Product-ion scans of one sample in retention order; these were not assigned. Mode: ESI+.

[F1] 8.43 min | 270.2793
strong (>30%): 158.1540 270.2791

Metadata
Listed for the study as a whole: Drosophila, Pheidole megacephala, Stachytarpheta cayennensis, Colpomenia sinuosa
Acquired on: Q Exactive
Preparation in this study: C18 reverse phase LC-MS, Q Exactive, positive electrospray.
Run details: extract: methanol-water (7:3); latitude and longitude as deposited: 21.64 N, 158.06 W; method: C18 reverse phase, positive mode, Q Exactive
Dataset: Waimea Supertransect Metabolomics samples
